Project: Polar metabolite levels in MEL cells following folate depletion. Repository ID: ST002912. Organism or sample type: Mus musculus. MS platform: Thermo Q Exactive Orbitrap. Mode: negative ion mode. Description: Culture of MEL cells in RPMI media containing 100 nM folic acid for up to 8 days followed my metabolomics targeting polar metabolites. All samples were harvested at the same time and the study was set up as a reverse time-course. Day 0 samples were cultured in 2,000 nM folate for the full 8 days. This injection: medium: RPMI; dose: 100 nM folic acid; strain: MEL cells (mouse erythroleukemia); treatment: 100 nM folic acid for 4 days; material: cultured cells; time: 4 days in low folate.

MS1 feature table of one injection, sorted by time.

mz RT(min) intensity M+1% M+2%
132.868 7.06 5.6e4 - -
273.011 7.06 2.9e4 - -
149.945 7.06 2.4e4 - -
99.007 7.10 3.9e5 - -
159.015 7.10 3.5e5 16 17
202.026 7.10 1.1e5 - -
263.016 7.10 7.0e4 - -
114.981 7.10 6.9e4 - -
233.078 7.10 5.7e4 - -
143.047 7.10 4.9e4 - -
179.015 7.10 4.8e4 - -
221.067 7.10 3.0e4 - -
203.030 7.10 2.9e4 - -
122.086 7.13 5.0e5 - -
217.004 7.13 4.7e5 9 -
132.982 7.13 3.9e5 - -
174.993 7.13 3.8e5 - -
292.032 7.13 3.4e5 - -
270.102 7.13 2.0e5 - -
217.083 7.13 1.4e5 - -
203.024 7.13 1.3e5 - -
156.991 7.13 1.3e5 - -
125.901 7.13 9.9e4 - -
322.115 7.13 6.3e4 - -
242.967 7.13 5.4e4 - -
227.093 7.13 4.3e4 - -
244.966 7.13 4.0e4 - -
130.040 7.13 3.8e4 - -
273.023 7.13 3.6e4 - -
236.993 7.13 3.6e4 - -
279.063 7.17 4.5e5 11 -
100.004 7.17 3.8e5 - -
240.970 7.17 9.2e4 - -
147.947 7.17 7.4e4 - -
134.866 7.17 4.5e4 - -
459.328 7.17 3.3e4 - -
338.074 7.21 4.5e5 - -
150.018 7.21 2.7e5 - -
176.057 7.21 1.9e5 - -
187.073 7.21 1.9e5 - -
319.079 7.21 1.9e5 - -
134.049 7.21 1.5e5 - -
207.052 7.21 1.3e5 - -
213.013 7.21 1.2e5 - -
210.039 7.21 8.0e4 - -
254.034 7.21 6.5e4 - -
324.035 7.21 5.4e4 - -
140.036 7.21 3.0e4 - -
347.038 7.25 4.4e5 - -
192.034 7.25 3.4e5 - -
259.130 7.25 2.8e5 - -
171.067 7.25 2.8e5 - -
116.036 7.25 1.8e5 - -
189.041 7.25 1.6e5 - -
175.062 7.25 1.3e5 - -
247.047 7.25 1.3e5 - -
344.041 7.25 1.2e5 - -
254.027 7.25 1.1e5 - -
173.046 7.25 1.1e5 - -
126.020 7.25 6.5e4 - -
187.062 7.25 5.1e4 - -
201.077 7.25 4.8e4 - -
127.077 7.25 4.7e4 - -
379.017 7.25 4.3e4 - -
164.979 7.25 4.1e4 - -
138.988 7.25 3.7e4 - -
113.025 7.25 3.3e4 - -
251.017 7.25 2.8e4 - -
291.036 7.25 2.7e4 - -
253.032 7.29 5.5e5 - -
75.009 7.29 4.4e5 - -
113.036 7.29 3.9e5 - -
123.902 7.29 2.9e5 - -
172.026 7.29 2.7e5 - -
146.966 7.29 2.3e5 - -
187.025 7.29 1.7e5 - -
275.998 7.29 1.5e5 - -
136.041 7.29 1.4e5 - -
140.987 7.29 1.2e5 - -
272.027 7.29 1.1e5 - -
219.015 7.29 8.7e4 - -
283.079 7.29 8.7e4 - -
121.082 7.29 8.5e4 - -
271.042 7.29 8.1e4 - -
183.987 7.29 8.1e4 - -
177.035 7.29 7.3e4 - -
356.094 7.29 5.8e4 - -
215.057 7.29 5.0e4 - -
137.004 7.29 4.7e4 - -
127.898 7.29 4.6e4 - -
185.094 7.29 4.0e4 - -
182.989 7.29 3.8e4 - -
185.155 7.29 3.7e4 - -
114.936 7.33 1.0e5 - -
242.080 7.33 7.3e4 - -
238.095 7.33 6.9e4 - -
309.174 7.33 6.3e4 - -
207.012 7.33 5.3e4 - -
282.085 7.33 5.2e4 - -
240.111 7.33 5.0e4 - -
369.009 7.33 5.0e4 - -
384.063 7.33 3.6e4 - -
159.067 7.33 2.9e4 - -
187.098 7.36 1.5e5 - -
290.100 7.36 1.2e5 - -
191.011 7.36 1.1e5 - -
151.027 7.36 1.1e5 - -
164.058 7.36 7.7e4 - -
155.047 7.36 6.5e4 - -
134.046 7.36 5.4e4 - -
408.048 7.36 5.3e4 - -
129.026 7.36 5.1e4 - -
353.037 7.36 4.0e4 - -
168.955 7.36 4.0e4 - -
136.991 7.36 3.0e4 - -
205.160 7.36 3.0e4 - -
325.167 7.36 2.7e4 - -
312.173 7.40 6.4e4 - -
129.067 7.40 5.1e4 - -
175.014 7.40 4.5e4 - -
228.206 7.40 4.1e4 - -
114.024 7.40 2.9e4 - -
298.157 7.40 2.8e4 - -
373.023 7.44 1.6e5 - -
114.060 7.44 9.3e4 - -
212.018 7.44 9.1e4 - -
129.024 7.44 8.5e4 - -
113.996 7.44 6.1e4 - -
115.053 7.44 5.6e4 - -
221.155 7.44 5.6e4 - -
190.932 7.44 4.5e4 - -
113.000 7.44 4.5e4 - -
258.922 7.44 4.3e4 - -
114.016 7.44 4.0e4 - -
325.069 7.44 3.9e4 - -
160.026 7.44 3.7e4 - -
114.089 7.44 3.7e4 - -
297.244 7.44 3.6e4 - -
102.028 7.44 3.1e4 - -
226.182 7.44 2.6e4 - -
423.060 7.44 2.6e4 - -
784.157 7.48 5.1e5 28 -
391.573 7.48 4.4e5 31 -
95.980 7.48 3.3e5 - -
103.999 7.48 3.0e5 - -
194.992 7.48 2.7e5 - -
390.037 7.48 2.6e5 - -
213.002 7.48 1.7e5 - -
293.998 7.48 1.3e5 - -
126.905 7.48 1.2e5 - -
129.025 7.48 1.1e5 - -
138.020 7.48 8.9e4 - -
376.120 7.48 8.6e4 - -
318.933 7.48 8.1e4 - -
172.047 7.48 5.2e4 - -
221.083 7.48 5.1e4 - -
128.971 7.48 4.7e4 - -
112.041 7.48 4.3e4 - -
340.205 7.48 3.9e4 - -
249.150 7.48 3.8e4 - -
274.021 7.48 3.6e4 - -
372.027 7.48 3.1e4 - -
129.059 7.48 3.0e4 - -
313.166 7.48 2.7e4 - -
294.994 7.52 4.7e5 9 -
372.972 7.52 2.1e5 - -
392.049 7.52 1.3e5 - -
256.992 7.52 9.1e4 - -
371.976 7.52 6.4e4 - -
187.110 7.52 6.0e4 - -
455.099 7.52 5.7e4 - -
124.041 7.52 5.3e4 - -
238.128 7.52 4.9e4 - -
128.981 7.52 3.5e4 - -
190.950 7.52 3.4e4 - -
242.177 7.52 3.4e4 - -
163.113 7.52 3.4e4 - -
114.097 7.52 3.4e4 - -
122.968 7.55 2.3e5 - -
137.987 7.55 7.0e4 - -
191.108 7.55 5.8e4 - -
94.984 7.55 5.4e4 - -
261.006 7.55 5.4e4 - -
117.056 7.55 4.9e4 - -
185.083 7.55 4.1e4 - -
277.182 7.55 4.1e4 - -
281.016 7.55 4.0e4 - -
129.068 7.55 4.0e4 - -
112.004 7.55 3.8e4 - -
282.253 7.55 3.7e4 - -
109.041 7.55 3.4e4 - -
88.012 7.55 2.5e4 - -
216.015 7.55 2.5e4 - -
217.017 7.59 1.8e5 - -
348.030 7.59 1.5e5 - -
125.900 7.59 1.1e5 - -
191.030 7.59 1.0e5 - -
173.958 7.59 6.4e4 - -
216.033 7.59 5.8e4 - -
235.027 7.59 5.7e4 - -
